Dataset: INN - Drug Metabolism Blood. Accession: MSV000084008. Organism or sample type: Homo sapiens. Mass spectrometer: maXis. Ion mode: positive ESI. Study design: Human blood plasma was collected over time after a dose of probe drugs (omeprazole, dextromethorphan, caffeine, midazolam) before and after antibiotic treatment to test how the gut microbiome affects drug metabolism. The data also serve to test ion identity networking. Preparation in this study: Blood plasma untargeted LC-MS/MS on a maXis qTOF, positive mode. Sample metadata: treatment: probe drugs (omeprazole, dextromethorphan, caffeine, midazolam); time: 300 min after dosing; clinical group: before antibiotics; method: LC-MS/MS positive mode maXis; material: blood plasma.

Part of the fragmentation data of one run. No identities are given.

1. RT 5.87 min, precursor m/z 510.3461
86.1071 8
158.8880 8
256.1319 6
347.7912 7
350.1312 6
373.2154 9
443.8416 6
445.2910 7
459.4254 7
510.3453 100

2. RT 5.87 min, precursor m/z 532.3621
142.9408 10
162.9080 17
314.2523 15
326.7998 9
344.7711 9
401.1879 9
498.3821 10
529.3938 10
530.2883 9
532.3593 100

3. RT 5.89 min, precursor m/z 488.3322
97.0667 9
181.0588 11
210.1122 11
270.0901 12
284.8260 10
293.2840 11
346.1481 12
361.3034 10
485.3212 13
488.3312 100

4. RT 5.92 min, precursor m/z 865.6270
80.9519 7
262.2529 10
380.7375 7
403.3649 6
519.1258 7
527.4066 6
604.5905 12
799.9926 8
825.2028 6
865.6196 100

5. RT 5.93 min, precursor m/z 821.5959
175.1542 7
190.9045 9
300.8415 7
301.1487 7
311.8922 7
382.7621 8
415.9087 11
424.9850 7
819.5807 8
821.5995 100

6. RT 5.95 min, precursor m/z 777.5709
80.9473 10
145.0951 9
177.0877 11
184.0743 38
184.0980 10
394.8885 10
428.7267 10
630.5681 12
774.4954 10
777.5675 100

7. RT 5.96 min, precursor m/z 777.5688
184.0731 39
185.0819 7
190.8989 9
206.8938 8
432.2397 6
484.6720 8
617.7233 7
619.5220 7
697.3781 7
777.5698 100

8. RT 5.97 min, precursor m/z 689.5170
183.9726 11
191.9101 7
254.0701 7
356.8164 7
411.8789 8
602.6987 7
646.4232 8
686.4689 8
687.4982 14
689.5181 100

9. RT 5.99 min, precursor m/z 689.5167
132.9863 15
184.8884 17
190.9052 32
284.8111 22
367.1002 15
411.9743 17
485.3607 21
686.4427 26
687.5101 13
689.5151 100

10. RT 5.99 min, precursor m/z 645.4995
90.9782 8
324.7803 8
333.8151 7
346.7075 9
347.2182 9
389.1919 10
539.7580 8
627.4386 9
642.5070 9
645.4918 100

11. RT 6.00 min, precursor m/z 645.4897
251.1440 8
354.9820 7
384.7395 8
475.3640 6
518.3272 7
607.2599 6
615.1857 6
642.4861 9
643.4743 7
645.4928 100

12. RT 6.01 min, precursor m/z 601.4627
179.0010 6
235.2522 6
251.1344 7
257.0862 7
295.9144 6
374.1556 7
485.3423 6
537.7169 6
599.3398 7
601.4680 100

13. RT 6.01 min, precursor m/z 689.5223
93.0664 12
358.8244 12
381.2956 15
517.3468 12
603.5207 13
656.6478 12
686.4402 19
687.4108 15
687.5043 12
689.5172 100

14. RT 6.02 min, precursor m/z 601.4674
99.0786 8
122.0786 7
190.9002 11
233.9029 9
267.0602 8
336.9229 7
399.9973 8
459.3472 9
470.4382 9
601.4664 100

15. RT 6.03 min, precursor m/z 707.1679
176.0202 3
203.0368 4
223.0632 4
298.0952 7
302.0651 6
372.1060 9
373.1015 4
445.1237 4
447.1166 4
707.1647 100

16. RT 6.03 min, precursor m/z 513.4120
243.0644 6
251.0325 8
251.2411 9
256.2608 15
285.8106 7
374.8143 8
407.2082 6
450.2671 7
470.9111 6
513.4171 100

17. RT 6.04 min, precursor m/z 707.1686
184.0753 3
223.0638 3
299.0625 4
355.0762 4
360.0299 3
371.0996 5
372.1037 3
373.1012 3
431.1010 5
707.1680 100

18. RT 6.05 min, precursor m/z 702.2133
184.0725 28
223.0629 46
225.0428 33
355.0676 92
357.0716 30
371.0998 100
372.1060 41
429.0868 34
445.1298 40
446.1197 31

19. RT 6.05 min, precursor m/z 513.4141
133.0066 6
146.9117 6
213.8682 6
254.1423 6
289.1407 6
465.2326 6
477.4396 8
487.7569 7
510.3148 8
513.4130 100

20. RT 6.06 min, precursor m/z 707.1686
133.0862 4
299.0620 7
356.0680 6
357.0671 5
399.0811 3
443.3067 3
540.0026 3
644.0170 4
705.1817 4
707.1675 100

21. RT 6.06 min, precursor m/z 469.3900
158.9653 10
190.9018 8
224.0497 9
284.8192 9
316.7483 9
409.8452 9
451.4054 12
453.3438 10
467.4057 10
469.3880 100

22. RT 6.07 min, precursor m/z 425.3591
90.9777 7
211.0772 7
279.1223 9
284.8088 8
285.8121 7
361.0085 7
364.0210 8
379.2170 9
423.3396 11
425.3590 100

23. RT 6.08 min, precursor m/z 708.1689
236.9358 11
284.8102 9
308.8289 18
329.8051 11
338.8611 10
344.7672 17
353.8016 13
355.0752 9
374.8121 9
708.1639 100

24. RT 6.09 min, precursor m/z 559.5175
80.9449 2
135.0013 2
157.0029 1
251.1279 1
284.8177 3
344.7837 2
352.8173 1
382.7950 1
557.4401 6
559.5179 100

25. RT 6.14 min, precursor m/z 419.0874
80.9472 38
82.9427 34
85.1020 16
108.0429 28
125.1348 10
190.9021 29
282.8236 14
326.0295 14
417.2415 12
419.0891 100

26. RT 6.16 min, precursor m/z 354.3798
187.0786 8
226.9538 16
237.9023 9
239.2371 10
242.8483 12
268.3035 9
313.9031 13
352.3241 19
352.3539 9
354.3746 100

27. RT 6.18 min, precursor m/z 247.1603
80.9322 3
107.9655 8
118.9614 6
124.0590 4
124.0872 100
125.0910 9
167.1480 3
177.0882 5
189.1207 10
206.1391 13

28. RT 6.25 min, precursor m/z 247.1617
80.9486 5
124.0876 100
125.0864 5
148.0891 21
189.1190 3
206.1089 5
206.1398 25
229.0480 4
230.1431 4
232.8640 5

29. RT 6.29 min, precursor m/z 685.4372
190.9039 1
685.4357 100

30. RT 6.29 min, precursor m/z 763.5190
101.0704 100
102.0760 24
184.0763 31
191.9077 14
401.8773 15
422.2408 16
489.0546 12
546.6155 13
559.4230 13
754.1763 16
